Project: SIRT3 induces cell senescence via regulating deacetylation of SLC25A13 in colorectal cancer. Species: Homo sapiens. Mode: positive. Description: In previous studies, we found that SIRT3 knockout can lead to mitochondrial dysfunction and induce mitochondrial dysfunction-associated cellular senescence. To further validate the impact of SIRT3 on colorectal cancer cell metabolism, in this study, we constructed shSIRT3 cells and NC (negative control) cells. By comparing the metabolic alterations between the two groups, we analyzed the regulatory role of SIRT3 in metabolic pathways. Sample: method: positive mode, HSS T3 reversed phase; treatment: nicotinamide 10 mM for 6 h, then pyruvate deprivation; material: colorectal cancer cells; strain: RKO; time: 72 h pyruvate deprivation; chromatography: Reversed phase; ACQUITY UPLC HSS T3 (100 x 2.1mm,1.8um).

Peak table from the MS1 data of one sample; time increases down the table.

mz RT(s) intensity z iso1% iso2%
714.536 802 8.5e5 1 48 -
725.553 802 7.6e5 - - -
724.485 802 6.6e5 1 40 -
87.062 802 6.5e5 - - -
814.567 802 6.3e5 1 49 -
825.555 802 6.2e5 - - -
803.535 802 5.8e5 - - -
89.841 802 5.8e5 - - -
804.546 802 5.8e5 1 52 -
568.334 802 5.7e5 - - -
743.571 802 5.1e5 - - -
698.469 802 4.8e5 - - -
796.519 802 4.7e5 1 64 -
831.564 802 4.6e5 - - -
87.061 802 4.0e5 - - -
833.583 802 3.9e5 - - -
779.536 802 3.8e5 - - -
89.840 802 3.5e5 - - -
125.090 802 3.8e6 - - -
194.117 802 1.7e6 1 17 -
281.246 802 1.4e6 1 23 -
614.480 802 1.2e6 1 39 -
338.267 802 1.2e6 - - -
352.246 802 1.1e6 - - -
263.235 802 9.2e5 - - -
357.334 802 4.6e5 - - -
377.300 802 4.3e5 - - -
124.082 802 4.0e5 - - -
771.507 802 3.6e5 - - -
842.598 802 3.2e5 - - -
570.454 803 2.5e6 1 31 -
488.361 803 8.8e5 - - -
660.400 803 7.3e5 - - -
147.097 803 6.1e5 - - -
228.231 804 3.9e6 1 17 -
482.403 804 3.4e6 1 25 -
526.429 804 3.3e6 1 31 -
123.091 804 2.8e6 1 8 -
394.351 804 2.8e6 1 25 -
297.288 804 1.6e6 1 19 -
377.324 804 6.3e5 - - -
331.261 804 5.5e5 - - -
176.125 804 4.8e5 - - -
438.376 805 3.1e6 1 26 -
357.298 805 1.8e6 - - -
350.324 805 1.3e6 1 24 -
174.127 805 4.4e5 - - -
358.275 806 1.4e6 - - -
416.153 806 9.0e5 - - -
394.366 806 4.7e5 - - -
378.334 806 3.8e5 - - -
162.110 806 3.5e5 - - -
690.539 806 3.3e5 - - -
312.324 807 2.1e6 - - -
354.335 807 1.9e6 - - -
256.226 807 9.2e5 - - -
725.525 807 5.5e5 - - -
136.061 808 3.4e6 - - -
744.549 808 2.2e6 - - -
212.142 808 1.3e6 - - -
522.353 808 3.6e5 - - -
309.643 809 5.0e6 - - -
178.990 809 5.0e6 - - -
524.369 809 4.9e6 1 27 -
836.539 809 4.5e6 1 46 18
111.541 809 4.1e6 - - -
125.986 809 4.1e6 - - -
259.630 809 4.0e6 - - -
100.510 809 3.9e6 - - -
108.023 809 3.6e6 - - -
508.337 809 3.5e6 1 29 -
703.570 809 3.5e6 1 35 -
133.033 809 3.0e6 - - -
165.990 809 2.9e6 - - -
255.644 809 2.9e6 - - -
330.914 809 2.7e6 - - -
546.352 809 2.6e6 1 43 -
538.221 809 2.6e6 - - -
339.287 809 2.5e6 1 31 -
130.034 809 2.5e6 - - -
534.225 809 2.3e6 - - -
446.733 809 2.1e6 - - -
92.503 809 2.0e6 - - -
123.048 809 1.9e6 - - -
168.980 809 1.9e6 - - -
327.917 809 1.9e6 - - -
211.009 809 1.7e6 - - -
462.295 809 1.7e6 - - -
243.001 809 1.6e6 - - -
91.009 809 1.6e6 - - -
535.227 809 1.4e6 - - -
313.272 809 1.4e6 - - -
224.987 809 1.4e6 - - -
675.539 809 1.3e6 - - -
167.985 809 1.2e6 - - -
237.019 809 1.1e6 - - -
202.995 809 1.1e6 - - -
180.043 809 1.1e6 - - -
152.046 809 1.1e6 - - -
625.516 809 9.5e5 - - -
82.053 809 6.5e5 - - -
196.993 809 6.4e5 - - -
530.321 809 6.1e5 - - -
163.990 810 3.7e6 - - -
97.991 810 3.5e6 - - -
112.967 810 3.5e6 - - -
198.016 810 2.8e6 - - -
201.975 810 2.8e6 - - -
108.517 810 2.5e6 - - -
99.013 810 2.5e6 - - -
265.251 810 2.4e6 - - -
482.322 810 2.2e6 - - -
117.959 810 2.1e6 - - -
180.021 810 2.1e6 - - -
112.516 810 2.0e6 - - -
120.527 810 2.0e6 - - -
160.983 810 1.8e6 - - -
195.019 810 1.5e6 - - -
179.985 810 1.4e6 - - -
221.011 810 1.4e6 - - -
239.236 810 1.3e6 - - -
137.037 810 1.3e6 - - -
203.970 810 1.3e6 - - -
200.012 810 1.2e6 - - -
287.132 810 1.2e6 - - -
96.841 810 1.1e6 - - -
491.183 810 1.1e6 - - -
203.021 810 1.1e6 - - -
308.643 810 1.0e6 - - -
788.539 810 1.0e6 - - -
195.008 810 9.4e5 - - -
812.538 810 9.1e5 - - -
343.284 810 7.4e5 - - -
115.964 811 3.9e6 - - -
407.754 811 2.3e6 - - -
369.350 811 2.1e6 1 35 -
111.023 811 2.0e6 - - -
445.733 811 1.8e6 - - -
110.016 811 1.8e6 - - -
281.140 811 1.7e6 - - -
275.121 811 1.7e6 - - -
167.981 811 1.1e6 - - -
301.653 811 9.8e5 - - -
393.738 811 9.6e5 - - -
524.296 811 8.5e5 - - -
131.021 811 8.5e5 - - -
420.761 811 8.3e5 - - -
470.236 811 7.8e5 - - -
269.981 811 6.5e5 - - -
281.632 811 6.3e5 - - -
183.981 811 5.1e5 - - -
242.033 811 3.4e6 - - -
181.977 811 2.8e6 - - -
125.529 811 2.7e6 - - -
153.010 811 2.4e6 - - -
193.006 811 2.3e6 - - -
97.969 811 2.2e6 - - -
296.145 811 1.8e6 2 25 -
140.951 811 1.3e6 - - -
116.524 811 1.1e6 - - -
295.635 811 1.1e6 - - -
136.999 811 9.5e5 - - -
421.263 811 7.8e5 - - -
110.518 812 4.4e6 - - -
287.637 812 1.9e6 2 30 -
90.007 812 1.1e6 - - -
183.985 812 8.8e5 - - -
109.982 812 8.4e5 - - -
188.000 812 8.1e5 - - -
125.964 812 7.2e5 - - -
145.985 812 5.3e5 - - -
171.076 812 5.0e5 - - -
406.746 812 4.7e5 - - -
161.494 812 3.2e5 - - -
267.124 813 2.7e6 2 26 -
287.887 813 9.9e5 - - -
167.998 813 9.0e5 - - -
125.090 813 4.5e5 - - -
98.509 813 4.1e5 - - -
309.650 813 4.0e5 - - -
139.962 814 6.1e5 - - -
222.015 814 5.1e5 - - -
122.964 814 4.3e5 - - -
194.117 814 3.8e5 - - -
110.520 815 4.3e6 - - -
155.990 815 4.3e6 1 13 -
170.984 815 2.2e6 - - -
90.009 815 1.8e6 - - -
194.021 815 1.1e6 - - -
131.035 815 1.0e6 - - -
200.995 815 9.9e5 - - -
168.483 815 9.6e5 - - -
304.890 815 8.1e5 - - -
99.011 815 7.8e5 - - -
156.975 815 7.8e5 - - -
318.885 815 7.0e5 - - -
326.918 815 6.4e5 - - -
199.028 815 6.3e5 - - -
305.898 815 3.4e5 - - -
180.989 816 4.5e6 1 7 -
